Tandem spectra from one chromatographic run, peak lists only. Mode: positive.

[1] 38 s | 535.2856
169.100 9
181.094 28
195.112 14
206.133 10
208.110 14
209.090 21
213.127 34
260.972 11
280.040 11
292.966 9
306.141 14
310.177 100
311.171 21
335.185 9
351.061 11
375.206 14
392.961 10
400.193 10
501.285 9
516.251 9
517.282 19
535.283 74

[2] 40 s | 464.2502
126.056 3
127.086 27
155.082 41
196.112 4
213.123 31
224.138 7
247.820 3
252.139 18
253.137 4
289.160 4
310.175 54
311.181 14
313.087 3
321.082 4
349.188 8
351.194 5
368.205 3
373.106 4
375.963 3
399.091 4
408.235 4
464.251 100

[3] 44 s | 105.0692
84.061 7
105.070 100

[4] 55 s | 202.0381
107.043 6
113.097 6
115.026 10
121.063 20
122.066 7
123.040 6
129.018 14
138.026 100
143.074 6
144.077 6
147.040 7
148.033 7
155.961 6
159.018 8
168.925 6
175.006 8
177.966 9
180.047 9
183.092 6
184.007 8
184.095 6
189.048 16

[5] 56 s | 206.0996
118.066 11
143.072 6
144.080 11
146.059 37
147.063 5
159.092 10
170.060 4
188.070 100
189.074 11

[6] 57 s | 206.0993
118.064 10
144.081 8
146.060 29
159.091 6
188.070 100
189.073 14

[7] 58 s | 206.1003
118.065 5
132.080 4
144.080 7
146.059 28
159.091 7
188.070 100
189.073 11

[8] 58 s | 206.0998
118.064 10
132.080 5
144.080 8
146.060 27
159.092 7
188.070 100
189.073 15

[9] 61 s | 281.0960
84.041 9
133.034 5
135.037 6
136.061 100
140.844 5
141.093 7
150.056 10
152.054 5
162.042 39
163.048 11
189.983 5
194.999 6
202.870 7
207.089 7
208.885 7
248.009 6
252.069 7
254.164 10
265.256 7
272.981 6
279.099 5
281.097 58

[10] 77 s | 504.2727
98.062 6
118.951 7
126.054 9
149.106 8
167.116 7
168.067 8
195.108 7
196.957 4
213.021 8
213.122 35
248.170 6
265.151 5
310.174 48
311.176 8
320.154 5
361.700 5
386.975 5
407.223 16
427.705 6
431.106 6
464.045 5
504.280 100

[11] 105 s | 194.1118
79.054 9
107.051 8
116.044 7
121.098 8
127.009 10
135.031 9
135.047 24
136.047 6
146.043 9
159.029 6
169.974 5
170.948 10
177.017 8
190.959 5
194.115 100

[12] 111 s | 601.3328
126.055 10
167.119 5
195.106 14
196.077 5
213.121 16
214.125 6
219.936 5
221.145 4
310.174 23
311.174 10
335.193 4
365.817 5
369.191 6
407.228 24
408.224 7
418.401 5
421.836 5
478.946 6
482.517 4
504.287 7
553.175 5
601.332 100

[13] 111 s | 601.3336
126.053 7
127.060 5
144.073 4
159.018 4
160.043 4
167.118 7
195.111 16
196.114 4
197.945 5
213.071 5
213.122 26
292.163 9
305.016 5
310.178 27
387.423 4
407.159 4
407.231 26
408.241 6
417.076 4
459.188 4
504.282 13
601.335 100

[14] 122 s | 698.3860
126.054 6
186.077 5
195.113 7
197.090 4
204.082 5
213.123 18
214.118 4
297.143 4
310.179 22
312.182 5
380.964 4
407.231 17
447.032 6
451.043 4
463.232 4
504.282 22
505.285 10
506.283 6
508.087 5
578.653 5
639.261 5
698.391 100

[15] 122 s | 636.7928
84.043 14
126.054 71
138.057 38
144.063 15
154.949 14
168.067 18
186.078 26
195.071 16
204.086 100
233.126 12
261.125 20
298.173 11
299.188 14
366.145 13
378.807 10
475.792 9
533.986 13
534.104 9
545.288 11
571.924 10
589.293 12
593.225 14

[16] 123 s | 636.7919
126.055 16
138.055 26
144.063 10
168.068 9
169.132 5
186.076 18
197.130 4
204.086 100
205.094 15
230.111 6
478.266 5
589.292 5

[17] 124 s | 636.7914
84.047 7
126.054 31
138.054 25
139.058 7
144.067 7
168.066 12
186.075 35
204.087 100
205.095 11
231.117 6
233.128 11
262.127 7
302.123 6
329.182 5
366.141 5
461.237 7
470.797 6
507.855 5
552.309 6
571.280 8
589.297 6
620.527 7

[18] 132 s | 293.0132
98.987 8
155.023 10
156.012 6
157.983 13
158.977 6
159.119 7
160.027 8
177.091 6
196.985 7
216.038 10
233.030 8
235.061 6
243.852 8
245.296 9
273.087 14
273.941 8
276.074 6
280.891 8
286.964 7
287.157 11
291.147 14
293.017 100

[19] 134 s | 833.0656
293.014 100
294.017 11
311.022 7
563.038 15
564.041 6
565.032 7

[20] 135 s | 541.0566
156.009 19
179.975 5
223.024 5
229.033 7
271.030 100
271.982 4
272.035 14
306.922 5
307.223 5
322.959 6
326.011 7
355.060 5
370.990 7
390.059 7
395.482 6
398.282 6
419.053 6
432.429 5
449.113 5
464.522 5
476.264 5
528.953 5

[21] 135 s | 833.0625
181.966 10
253.991 5
271.030 5
293.014 100
294.026 8
311.026 6
315.000 6
457.692 6
460.002 5
472.525 5
476.895 5
556.451 5
563.039 8
564.051 12
568.664 6
573.314 7
578.992 5
615.438 10
616.959 6
657.418 5
737.020 6
777.079 6

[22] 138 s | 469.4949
136.074 100
162.106 8
203.097 9
207.045 10
212.100 9
225.911 10
231.049 8
235.117 12
247.020 14
254.159 11
302.085 14
307.168 9
322.111 10
336.964 9
347.401 12
355.234 8
364.131 9
389.192 10
389.999 9
428.481 30
428.984 20
469.494 39

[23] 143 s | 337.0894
137.078 72
149.020 79
171.999 62
203.005 51
210.898 56
221.072 72
221.105 72
230.090 100
257.073 69
269.967 90
271.966 97
275.126 54
278.051 51
282.132 62
284.201 85
286.996 100
292.908 51
301.171 51
312.911 59
312.984 69
320.092 54
333.902 85

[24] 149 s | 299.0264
86.105 6
98.104 6
116.019 6
120.044 9
121.099 8
143.122 7
148.023 6
148.050 24
149.052 8
163.003 6
168.977 7
181.094 12
184.007 44
223.008 7
223.105 7
224.955 6
247.947 5
254.114 8
258.034 7
268.974 5
279.195 8
299.030 100

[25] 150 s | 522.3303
167.118 9
183.148 29
195.110 9
207.064 9
215.140 38
223.109 9
310.175 21
312.154 9
312.195 45
313.194 42
342.103 9
350.966 9
368.226 9
408.216 11
409.244 12
410.251 18
489.942 10
496.254 11
499.242 9
505.277 11
520.316 45
522.334 100

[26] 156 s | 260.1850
85.029 30
85.059 5
99.079 4
120.077 5
127.077 6
130.042 6
144.101 7
173.014 6
184.075 3
198.978 4
201.106 18
205.875 4
218.777 4
218.976 8
230.928 3
230.957 3
235.943 5
238.934 9
239.023 7
260.182 100

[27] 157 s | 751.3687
126.055 8
138.055 81
139.056 7
144.066 12
168.064 42
181.096 13
186.076 15
199.106 22
204.087 67
205.090 6
217.084 6
366.083 6
366.139 100
367.138 19
368.139 6
396.007 5
425.269 7
545.289 43
546.301 12
589.314 14
670.340 10
670.847 15

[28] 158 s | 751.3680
126.055 13
138.054 67
144.065 7
168.063 32
171.114 5
181.095 6
186.075 18
199.107 8
199.182 5
204.086 68
205.091 6
227.178 5
294.179 8
312.190 6
366.138 100
367.143 18
545.292 23
546.306 5
589.803 5
670.338 7
670.848 13
751.367 8

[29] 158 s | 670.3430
86.100 7
126.056 15
127.060 8
138.056 28
144.068 4
168.062 21
171.116 6
186.076 17
187.147 6
199.108 6
204.086 100
205.095 12
312.195 7
483.188 4
545.297 8
547.308 5

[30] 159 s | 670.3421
97.028 4
126.054 35
138.054 24
139.060 4
144.067 18
168.067 23
171.112 12
181.097 11
186.076 34
199.106 8
204.086 100
205.090 9
294.187 5
366.135 5
427.218 5
545.250 4
545.295 19
546.296 5
570.245 6

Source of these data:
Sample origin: Homo sapiens
Mass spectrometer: impact
Preparation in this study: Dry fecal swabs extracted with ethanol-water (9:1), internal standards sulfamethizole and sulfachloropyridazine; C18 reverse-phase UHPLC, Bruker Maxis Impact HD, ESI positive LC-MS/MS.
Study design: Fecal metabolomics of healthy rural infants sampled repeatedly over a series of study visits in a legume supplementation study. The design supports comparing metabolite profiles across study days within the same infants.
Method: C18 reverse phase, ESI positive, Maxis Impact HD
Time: day 2
Clinical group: healthy
Material: feces
Extract: ethanol-water (9:1)
Project: Malawi Legume Study
Repository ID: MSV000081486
